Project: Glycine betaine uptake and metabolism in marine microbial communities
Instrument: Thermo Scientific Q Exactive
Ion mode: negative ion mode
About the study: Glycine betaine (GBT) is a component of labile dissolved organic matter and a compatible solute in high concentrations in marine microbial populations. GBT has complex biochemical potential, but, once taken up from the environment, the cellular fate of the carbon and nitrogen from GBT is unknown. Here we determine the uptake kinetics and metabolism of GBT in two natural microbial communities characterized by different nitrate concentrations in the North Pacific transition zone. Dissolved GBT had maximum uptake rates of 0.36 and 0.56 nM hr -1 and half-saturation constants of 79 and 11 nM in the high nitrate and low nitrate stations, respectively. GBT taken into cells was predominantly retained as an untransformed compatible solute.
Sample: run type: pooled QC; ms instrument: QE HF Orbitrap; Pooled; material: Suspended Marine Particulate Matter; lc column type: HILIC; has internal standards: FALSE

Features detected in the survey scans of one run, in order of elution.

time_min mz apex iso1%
12.19 61.002 7.1e5 -
12.20 94.979 2.6e6 -
12.21 61.000 1.5e6 -
12.22 60.983 1.2e6 -
12.22 61.017 1.0e6 -
12.22 107.035 1.8e6 -
12.22 91.029 6.8e5 -
12.22 131.035 5.3e5 -
12.22 130.040 4.7e5 -
12.22 118.040 4.6e5 -
12.24 60.967 4.9e5 -
12.26 60.983 1.3e6 -
12.26 61.017 2.8e6 -
12.27 107.035 1.4e6 -
12.27 92.024 6.1e5 -
12.27 82.040 4.8e5 -
12.27 82.029 4.8e5 -
12.27 60.982 4.7e5 -
12.28 61.001 1.4e6 -
12.29 65.013 9.9e5 -
12.29 60.869 8.3e5 -
12.29 60.967 1.6e6 -
12.29 107.035 1.5e6 -
12.29 132.056 9.7e5 -
12.29 91.029 6.0e5 -
12.31 61.036 4.8e5 -
12.32 94.979 2.4e6 -
12.32 60.983 1.3e6 -
12.34 107.035 3.0e6 -
12.34 109.040 2.1e6 -
12.34 83.024 1.9e6 -
12.34 132.056 1.8e6 -
12.34 91.029 9.5e5 -
12.34 148.051 8.1e5 -
12.34 131.035 7.5e5 -
12.34 92.024 7.2e5 -
12.34 120.056 7.1e5 -
12.34 171.067 7.0e5 -
12.34 136.051 7.0e5 -
12.34 150.066 6.8e5 -
12.34 157.051 6.3e5 -
12.34 130.040 6.2e5 -
12.34 105.045 5.7e5 -
12.34 82.029 5.7e5 -
12.34 134.035 5.5e5 -
12.34 162.067 5.2e5 -
12.34 186.078 5.1e5 -
12.34 123.055 4.9e5 -
12.34 118.040 4.8e5 -
12.34 121.051 4.8e5 -
12.34 60.983 1.3e6 -
12.37 61.017 2.1e6 -
12.37 61.115 1.3e6 -
12.37 60.869 1.3e6 -
12.39 107.035 1.7e6 -
12.39 65.013 5.9e5 -
12.39 131.035 5.4e5 -
12.39 136.051 5.1e5 -
12.39 121.028 8.2e5 -
12.40 60.967 2.1e6 -
12.40 109.040 1.5e6 -
12.40 145.051 9.8e5 -
12.40 92.024 5.7e5 -
12.40 163.062 4.6e5 -
12.41 83.024 1.5e6 -
12.41 68.013 5.8e5 -
12.41 61.000 1.4e6 -
12.42 61.017 2.7e6 -
12.42 60.869 1.2e6 -
12.42 61.017 1.6e6 -
12.43 107.035 1.8e6 -
12.43 83.024 1.2e6 -
12.43 109.040 1.1e6 -
12.43 132.056 9.3e5 -
12.43 91.029 8.0e5 -
12.43 121.051 5.7e5 -
12.43 148.051 4.8e5 -
12.44 60.967 2.2e6 -
12.44 61.016 1.5e6 -
12.45 107.035 9.4e5 -
12.48 60.983 1.3e6 -
12.48 61.001 1.2e6 -
12.49 94.979 2.4e6 -
12.50 61.017 2.8e6 -
12.50 61.115 1.3e6 -
12.50 60.869 1.2e6 -
12.51 60.983 1.5e6 -
12.51 60.967 2.0e6 -
12.51 61.017 1.6e6 -
12.51 61.001 1.5e6 -
12.51 83.024 1.3e6 -
12.51 109.040 9.0e5 -
12.51 103.003 5.7e5 -
12.53 60.983 1.3e6 -
12.54 94.979 2.2e6 -
12.57 107.035 2.0e6 -
12.57 60.967 1.8e6 -
12.57 83.024 1.7e6 -
12.57 109.040 1.4e6 -
12.57 145.051 9.8e5 -
12.57 136.051 6.3e5 -
12.57 163.062 6.0e5 -
12.57 68.013 5.5e5 -
12.57 92.024 5.3e5 -
12.57 60.947 6.4e5 -
12.58 61.017 2.2e6 -
12.59 74.993 1.5e6 -
12.59 61.001 1.4e6 -
12.60 132.056 9.2e5 -
12.60 61.115 1.1e6 -
12.60 60.870 1.1e6 -
12.63 60.983 1.3e6 -
12.65 65.013 6.3e5 -
12.66 107.035 1.3e6 -
12.67 133.013 1.2e6 -
12.67 60.967 7.2e5 -
12.68 60.967 2.9e6 -
12.69 94.979 2.0e6 -
12.69 60.983 1.5e6 -
12.69 61.115 1.2e6 -
12.69 60.869 1.2e6 -
12.72 83.024 1.7e6 -
12.72 107.035 1.6e6 -
12.72 109.040 1.4e6 -
12.72 132.056 8.6e5 -
12.72 145.051 7.8e5 -
12.72 91.029 6.3e5 -
12.72 65.013 6.3e5 -
12.72 92.024 5.1e5 -
12.72 81.045 4.8e5 -
12.72 165.019 6.0e5 -
12.74 94.979 2.1e6 -
12.74 416.145 5.3e5 -
12.74 61.004 5.1e5 -
12.74 352.146 6.0e5 -
12.74 60.980 4.7e5 -
12.74 60.869 7.8e5 -
12.75 106.040 2.6e6 -
12.75 60.983 1.5e6 -
12.75 107.035 9.9e5 -
12.76 61.018 1.4e6 -
12.77 60.869 9.9e5 -
12.78 61.000 1.4e6 -
12.78 61.017 1.6e6 -
12.78 107.035 2.7e6 -
12.78 83.024 2.4e6 -
12.78 109.040 2.3e6 -
12.78 132.056 1.5e6 -
12.78 145.051 1.3e6 -
12.78 65.013 1.1e6 -
12.78 91.029 1.1e6 -
12.78 68.013 9.7e5 -
12.78 92.024 9.0e5 -
12.78 136.051 7.6e5 -
12.78 148.051 7.5e5 -
12.78 82.040 6.8e5 -
12.78 120.056 6.0e5 -
12.78 131.035 6.0e5 -
12.78 82.029 5.8e5 -
12.78 157.051 5.6e5 -
12.78 134.035 5.5e5 -
12.78 105.045 5.0e5 -
12.78 150.066 4.8e5 -
12.78 171.067 4.6e5 -
12.78 95.024 4.6e5 -
12.78 130.040 4.6e5 -
12.79 94.979 1.9e6 -
12.79 60.983 1.4e6 -
12.79 61.115 1.4e6 -
12.81 90.970 1.1e6 -
12.83 94.979 2.0e6 -
12.83 60.983 1.4e6 -
12.83 109.040 1.0e6 -
12.83 132.056 9.2e5 -
12.83 91.029 6.1e5 -
12.86 61.017 2.5e6 -
12.86 107.035 1.4e6 -
12.86 60.967 1.2e6 -
12.86 132.056 9.8e5 -
12.86 105.045 4.9e5 -
12.87 60.008 2.9e6 -
12.88 61.000 1.4e6 -
12.89 60.983 1.3e6 -
12.89 107.035 1.3e6 -
12.89 109.040 8.1e5 -
12.91 61.017 2.3e6 -
12.91 60.967 1.8e6 -
12.91 60.869 1.1e6 -
12.91 60.947 6.4e5 -
12.92 132.056 7.2e5 -
12.94 60.869 1.1e6 -
12.95 61.001 1.4e6 -
12.98 60.983 1.3e6 -
12.99 94.979 1.8e6 -
12.99 132.056 8.8e5 -
12.99 83.024 8.7e5 -
13.00 61.115 9.6e5 -
13.00 60.870 9.5e5 -
13.03 61.017 2.5e6 -
13.03 60.869 7.6e5 -
13.04 60.983 1.3e6 -
13.05 60.869 1.1e6 -
13.05 61.017 2.4e6 -
13.06 61.017 1.6e6 -
13.07 60.008 2.8e6 -
13.07 107.035 1.3e6 -
13.07 60.983 1.2e6 -
13.07 132.056 8.0e5 -
13.07 61.001 1.4e6 -
13.09 61.017 1.7e6 -
13.10 171.991 4.8e5 -
13.10 60.967 1.4e6 -
13.11 61.115 1.1e6 -
13.11 145.051 6.6e5 -
13.11 60.869 1.1e6 -
13.11 65.013 5.3e5 -
13.11 68.013 5.1e5 -
13.12 83.024 1.8e6 -
13.13 61.001 1.2e6 -
13.13 60.983 1.2e6 -
13.15 83.024 1.5e6 -
13.16 94.979 1.9e6 -
13.17 60.870 1.2e6 -
13.17 60.967 7.1e5 -
13.17 131.035 6.7e5 -
13.17 121.051 6.5e5 -
13.17 130.040 5.9e5 -
13.17 105.045 5.1e5 -
13.19 61.000 1.3e6 -
13.20 60.966 2.0e6 -
13.21 61.017 2.1e6 -
13.21 60.983 1.4e6 -
13.23 83.024 2.7e6 -
13.23 91.029 1.1e6 -
13.23 68.013 9.5e5 -
13.23 82.029 8.9e5 -
13.23 150.066 5.5e5 -
13.23 123.055 5.0e5 -
13.23 159.067 4.8e5 -
13.23 134.035 4.7e5 -
13.23 60.947 6.6e5 -
13.24 61.017 2.6e6 -
13.24 60.967 2.4e6 -
13.25 107.035 2.8e6 -
13.25 83.024 2.3e6 -
13.25 109.040 2.0e6 -
13.25 145.051 1.6e6 -
13.25 65.013 1.4e6 -
13.25 132.056 1.3e6 -
13.25 66.009 9.3e5 -
13.25 136.051 9.0e5 -
13.25 92.024 8.3e5 -
13.25 82.040 7.0e5 -
13.25 122.035 6.6e5 -
13.25 148.051 6.5e5 -
13.25 81.045 6.1e5 -
13.25 163.062 6.0e5 -
13.25 171.067 5.8e5 -
13.25 157.051 5.6e5 -
13.25 134.035 5.5e5 -
13.25 150.066 5.0e5 -
13.25 95.024 4.8e5 -
13.25 118.040 4.8e5 -
13.25 110.035 4.8e5 -
13.26 60.983 1.2e6 -
13.28 61.000 1.5e6 -
13.29 61.001 1.2e6 -
13.30 107.035 1.8e6 -
13.30 145.051 6.1e5 -
13.30 131.035 5.8e5 -
13.30 120.056 4.9e5 -
13.31 61.115 1.2e6 -
13.34 60.983 1.2e6 -
13.34 60.870 9.4e5 -
13.36 96.959 2.4e6 -
13.36 61.017 2.0e6 -
13.37 74.993 1.6e6 -
13.37 61.001 1.2e6 -
13.39 60.983 1.3e6 -
13.39 83.024 1.6e6 -
13.39 109.040 1.5e6 -
13.39 65.013 8.9e5 -
13.39 91.029 7.9e5 -
13.39 136.051 6.8e5 -
13.39 68.013 6.4e5 -
13.39 134.035 5.2e5 -
13.39 82.029 4.9e5 -
13.39 148.051 4.9e5 -
13.39 107.035 1.6e6 -
13.39 132.056 1.2e6 -
13.39 145.051 6.8e5 -
13.39 163.062 5.0e5 -
13.40 61.001 1.2e6 -
13.41 60.983 1.3e6 -
13.42 60.869 1.4e6 -
13.42 61.115 1.4e6 -
13.44 61.000 1.4e6 -
13.44 61.017 2.9e6 -
13.44 60.967 1.8e6 -
13.44 60.947 6.1e5 -
13.45 60.967 3.0e6 -
13.45 107.035 2.3e6 -
13.45 132.056 1.2e6 -
13.45 145.051 1.0e6 -
13.45 131.035 5.6e5 -
13.45 120.056 5.2e5 -
13.45 171.067 5.0e5 -
13.47 107.035 2.1e6 -
13.47 109.040 1.8e6 -
13.47 83.024 1.8e6 -
13.47 145.051 9.3e5 -
13.47 136.051 5.3e5 -
13.47 82.040 5.0e5 -
13.47 105.045 4.9e5 -
13.47 134.035 4.5e5 -
13.48 132.056 1.1e6 -
13.48 92.024 5.6e5 -
13.48 82.029 5.2e5 -
13.48 131.035 5.2e5 -
13.48 133.051 4.6e5 -
13.48 148.051 4.5e5 -
13.50 74.993 1.4e6 -
13.50 60.983 1.2e6 -
13.50 61.000 1.4e6 -
13.51 94.979 1.6e6 -
13.52 107.035 1.7e6 -
13.52 60.983 1.2e6 -
13.53 107.035 1.2e6 -
13.54 61.017 2.9e6 -
13.54 95.983 2.4e6 -
13.55 98.955 1.3e6 -
13.55 60.869 1.0e6 -
13.58 60.967 1.7e6 -
13.59 107.035 2.1e6 -
13.59 109.040 1.2e6 -
13.59 132.056 1.2e6 -
13.59 145.051 7.3e5 -
13.59 148.051 4.7e5 -
13.59 120.056 4.6e5 -
13.61 118.941 1.7e6 -
13.62 61.036 5.3e5 -
13.63 107.035 1.7e6 -
13.63 91.029 7.7e5 -
13.63 171.067 6.1e5 -
13.63 105.045 4.8e5 -
13.63 130.040 4.7e5 -
13.64 96.870 5.1e5 -
13.65 60.983 1.6e6 -
13.65 330.842 1.2e6 -
13.66 96.713 1.4e6 -
13.66 60.870 1.2e6 -
13.66 60.983 1.3e6 -
13.66 61.001 1.3e6 -
13.66 96.714 1.2e6 -
13.66 315.865 7.3e5 -
13.67 316.861 1.0e6 -
13.68 96.976 1.3e6 -
13.69 195.931 5.3e5 -
13.69 97.963 1.6e6 -
13.70 195.926 2.9e6 -
13.70 292.895 2.0e6 -
13.70 314.877 8.5e5 -
13.71 505.856 5.7e5 -
13.71 218.905 4.6e5 -
13.72 390.863 5.0e5 -
13.72 176.916 2.0e6 -
13.73 107.035 2.1e6 -
13.73 83.024 1.9e6 -
13.73 109.039 1.5e6 -
13.73 145.051 1.0e6 -
13.73 174.937 6.0e5 -
13.74 61.000 1.1e6 -
13.74 97.207 5.2e5 -
13.74 232.874 4.7e5 -
13.75 96.977 1.3e6 -
13.76 96.870 6.6e5 -
13.76 176.997 1.9e6 -
13.76 132.056 1.8e6 -
13.76 60.870 1.4e6 -
13.76 145.051 1.3e6 -
13.76 91.029 1.1e6 -
13.76 134.035 5.3e5 -
13.77 61.016 2.1e6 -
13.77 60.966 1.7e6 -
13.79 61.996 1.1e6 -
13.79 60.869 1.8e6 -
13.79 61.115 1.8e6 -
13.79 96.714 1.7e6 -
13.79 97.205 1.7e6 -
13.80 60.983 1.6e6 -
13.81 60.008 2.9e6 -
13.81 96.942 9.7e5 -
13.82 107.035 1.7e6 -
13.82 216.897 1.5e6 -
13.82 60.983 1.5e6 -
13.82 60.966 1.4e6 -
13.82 92.024 5.3e5 -
13.82 82.029 4.6e5 -
13.84 83.024 1.5e6 -
13.84 61.016 2.9e6 -
